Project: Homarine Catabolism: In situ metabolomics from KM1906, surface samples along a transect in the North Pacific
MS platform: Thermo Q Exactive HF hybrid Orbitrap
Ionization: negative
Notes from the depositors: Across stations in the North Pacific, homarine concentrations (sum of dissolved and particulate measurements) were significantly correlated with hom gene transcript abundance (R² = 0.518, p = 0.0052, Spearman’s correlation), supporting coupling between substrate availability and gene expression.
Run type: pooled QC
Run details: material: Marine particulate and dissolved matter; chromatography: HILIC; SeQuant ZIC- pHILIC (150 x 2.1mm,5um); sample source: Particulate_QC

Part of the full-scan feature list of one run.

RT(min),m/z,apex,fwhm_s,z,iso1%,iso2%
2.77,127.039,5.3e4,21,-,-,-
2.79,121.028,3.1e5,23,-,-,-
2.80,304.079,1.4e5,17,-,-,-
2.80,135.035,9.6e4,46,-,-,-
2.80,101.023,8.8e4,8,-,-,-
2.82,61.001,2.6e5,27,-,-,-
2.82,82.029,1.6e5,17,-,-,-
2.82,312.172,9.5e4,22,-,-,-
2.82,72.992,6.5e4,7,-,-,-
2.82,123.959,6.4e4,18,-,-,-
2.82,122.966,4.6e4,5,-,-,-
2.83,185.009,1.0e5,11,-,-,-
2.85,74.993,3.1e5,59,-,-,-
2.85,297.153,1.4e5,70,-,-,-
2.85,71.013,6.7e4,14,-,-,-
2.85,258.146,5.2e4,6,-,-,-
2.86,256.236,4.4e5,281,-,-,-
2.86,140.009,1.6e5,33,-,-,-
2.86,134.972,7.4e4,20,-,-,-
2.86,128.034,5.5e4,16,-,-,-
2.88,211.911,3.3e5,6,-,-,-
2.88,212.018,1.6e5,28,-,-,-
2.88,143.070,7.2e4,21,-,-,-
2.88,163.076,5.0e4,6,-,-,-
2.89,201.124,2.7e5,21,-,-,-
2.89,94.931,8.2e4,6,-,-,-
2.89,61.969,5.4e4,6,-,-,-
2.91,227.102,1.1e5,47,-,-,-
2.91,63.961,7.0e4,34,-,-,-
2.91,283.630,5.9e4,19,-,-,-
2.93,212.016,1.3e5,12,-,-,-
2.94,128.053,9.8e4,14,-,-,-
2.94,265.157,7.6e4,17,-,-,-
2.94,113.023,6.0e4,6,-,-,-
2.94,126.952,5.0e4,8,-,-,-
2.96,126.904,1.9e5,18,-,-,-
2.96,75.993,5.7e4,10,-,-,-
2.97,159.066,9.5e4,16,-,-,-
2.97,164.035,6.0e4,13,-,-,-
2.97,156.943,5.6e4,6,-,-,-
2.99,96.969,5.7e4,7,-,-,-
2.99,358.880,4.9e4,7,-,-,-
3.00,227.057,1.1e5,32,-,-,-
3.00,265.148,6.5e4,9,-,-,-
3.02,101.023,8.1e4,29,-,-,-
3.02,138.940,5.7e4,9,-,-,-
3.03,107.035,3.3e5,6,-,-,-
3.03,91.029,2.5e5,7,-,-,-
3.03,82.040,2.5e5,5,-,-,-
3.03,145.051,2.5e5,5,-,-,-
3.03,114.935,2.1e5,25,-,-,-
3.03,92.024,1.9e5,5,-,-,-
3.03,65.997,1.4e5,11,-,-,-
3.03,134.035,1.3e5,13,-,-,-
3.03,81.045,1.1e5,7,-,-,-
3.03,130.040,1.0e5,6,-,-,-
3.03,148.051,9.6e4,6,-,-,-
3.03,87.008,7.4e4,27,-,-,-
3.05,126.038,8.1e4,8,-,-,-
3.06,221.154,1.1e5,28,-,-,-
3.06,248.080,8.5e4,29,-,-,-
3.08,72.992,6.8e4,15,-,-,-
3.11,231.135,1.2e5,30,-,-,-
3.11,276.932,6.1e4,10,-,-,-
3.12,63.961,6.7e4,26,-,-,-
3.12,61.036,5.7e4,8,-,-,-
3.14,151.039,7.4e4,11,-,-,-
3.14,71.013,6.5e4,9,-,-,-
3.16,88.039,7.2e4,38,-,-,-
3.16,292.192,5.1e4,7,-,-,-
3.17,107.035,3.2e5,7,-,-,-
3.17,132.056,2.1e5,5,-,-,-
3.17,91.029,2.1e5,6,-,-,-
3.17,171.067,1.3e5,3,-,-,-
3.17,123.055,1.2e5,20,-,-,-
3.17,121.051,1.0e5,13,-,-,-
3.17,272.883,9.9e4,28,-,-,-
3.17,219.175,7.3e4,11,-,-,-
3.17,249.098,6.4e4,5,-,-,-
3.19,241.217,9.0e4,36,-,-,-
3.20,61.001,2.4e5,12,-,-,-
3.22,288.909,6.2e4,7,-,-,-
3.23,172.991,5.1e4,5,-,-,-
3.25,80.916,8.8e4,82,-,-,-
3.25,113.023,5.6e4,6,-,-,-
3.26,156.943,9.4e4,14,-,-,-
3.26,369.301,5.0e4,13,-,-,-
3.28,61.017,2.9e5,5,-,-,-
3.28,95.975,1.8e5,66,-,-,-
3.28,212.235,1.4e5,7,-,-,-
3.28,150.921,7.9e4,15,-,-,-
3.28,75.993,7.0e4,6,-,-,-
3.28,143.070,5.7e4,14,-,-,-
3.28,122.966,5.4e4,9,-,-,-
3.29,311.169,2.9e5,250,-,-,-
3.29,157.011,7.7e4,12,-,-,-
3.31,326.188,8.5e4,30,-,-,-
3.31,265.157,7.1e4,37,-,-,-
3.31,195.906,5.4e4,16,-,-,-
3.31,411.090,5.2e4,5,-,-,-
